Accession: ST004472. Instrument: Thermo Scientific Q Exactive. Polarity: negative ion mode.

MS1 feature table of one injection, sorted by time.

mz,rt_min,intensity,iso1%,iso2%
106.041,8.16,2.8e5,-,-
232.924,8.16,7.6e4,-,-
155.061,8.19,4.1e4,-,-
235.953,8.21,3.3e5,-,-
156.001,8.21,1.6e5,-,-
79.939,8.21,8.1e4,-,-
281.107,8.21,8.1e4,-,-
121.974,8.21,4.2e4,-,-
156.005,8.26,7.3e4,-,-
112.015,8.26,5.3e4,-,-
244.109,8.29,1.9e5,-,-
148.906,8.29,1.8e5,-,-
163.082,8.29,1.3e5,-,-
278.000,8.33,1.2e5,-,-
141.069,8.33,5.8e4,-,-
183.092,8.33,5.0e4,-,-
76.970,8.36,2.4e5,-,-
226.801,8.36,1.2e5,-,-
199.058,8.36,5.4e4,-,-
74.961,8.41,5.1e4,-,-
174.036,8.43,1.8e5,-,-
176.033,8.43,5.8e4,-,-
313.931,8.46,5.7e4,-,-
235.068,8.55,4.9e4,-,-
224.803,8.58,2.4e5,-,-
173.957,8.58,4.1e4,-,-
148.906,8.60,1.9e5,-,-
196.994,8.60,1.5e5,-,-
259.113,8.60,1.4e5,-,-
153.922,8.60,5.0e4,-,-
157.006,8.60,4.6e4,-,-
146.908,8.65,4.1e5,-,-
313.097,8.65,8.9e4,-,-
236.953,8.65,8.8e4,-,-
153.103,8.67,2.3e5,-,-
176.983,8.67,6.1e4,-,-
186.103,8.70,3.3e5,-,-
176.002,8.70,1.9e5,-,-
336.135,8.70,1.6e5,19,-
103.006,8.70,1.4e5,-,-
189.041,8.72,5.5e4,-,-
193.910,8.72,4.7e4,-,-
140.964,8.72,4.4e4,-,-
198.892,8.72,4.2e4,-,-
223.020,8.72,4.2e4,-,-
185.043,8.75,9.5e4,-,-
89.051,8.75,9.0e4,-,-
141.070,8.77,7.5e4,-,-
125.945,8.77,6.5e4,-,-
121.944,8.82,1.7e5,-,-
123.988,8.82,7.3e4,-,-
150.948,8.82,7.1e4,-,-
206.045,8.82,6.4e4,-,-
108.937,8.82,4.5e4,-,-
299.006,8.84,4.2e4,-,-
181.009,8.87,6.4e4,-,-
157.872,8.87,5.5e4,-,-
84.045,8.87,4.5e4,-,-
128.035,8.89,2.6e5,-,-
99.006,8.89,1.5e5,-,-
132.982,8.89,8.5e4,-,-
140.963,8.89,7.9e4,-,-
90.971,8.89,6.4e4,-,-
307.067,8.94,4.4e4,-,-
285.085,8.97,2.9e5,15,-
117.019,8.97,2.3e5,-,-
225.064,8.97,1.7e5,19,-
283.023,8.97,5.3e4,-,-
361.071,8.97,5.1e4,-,-
109.040,8.99,2.9e5,-,-
204.079,8.99,2.1e5,10,-
235.072,8.99,2.0e5,-,-
299.070,8.99,2.0e5,-,-
195.905,8.99,4.9e4,-,-
142.066,9.01,2.5e5,-,-
429.154,9.01,2.4e5,29,-
239.059,9.01,2.1e5,-,-
407.172,9.01,2.0e5,21,-
199.170,9.01,1.9e5,-,-
288.060,9.01,1.3e5,-,-
72.009,9.01,1.2e5,-,-
318.999,9.01,9.5e4,-,-
487.112,9.01,8.6e4,-,-
159.092,9.01,7.8e4,-,-
168.041,9.01,7.0e4,-,-
398.123,9.01,6.9e4,-,-
241.056,9.01,6.8e4,-,-
320.996,9.01,6.5e4,-,-
130.066,9.01,5.7e4,-,-
167.065,9.01,5.2e4,-,-
481.095,9.01,4.9e4,-,-
412.125,9.01,4.4e4,-,-
165.141,9.04,2.5e5,-,-
356.171,9.04,1.4e5,-,-
158.061,9.04,1.2e5,-,-
99.926,9.04,1.1e5,-,-
117.928,9.04,1.0e5,-,-
134.061,9.04,6.2e4,-,-
97.040,9.04,4.4e4,-,-
199.134,9.04,4.1e4,-,-
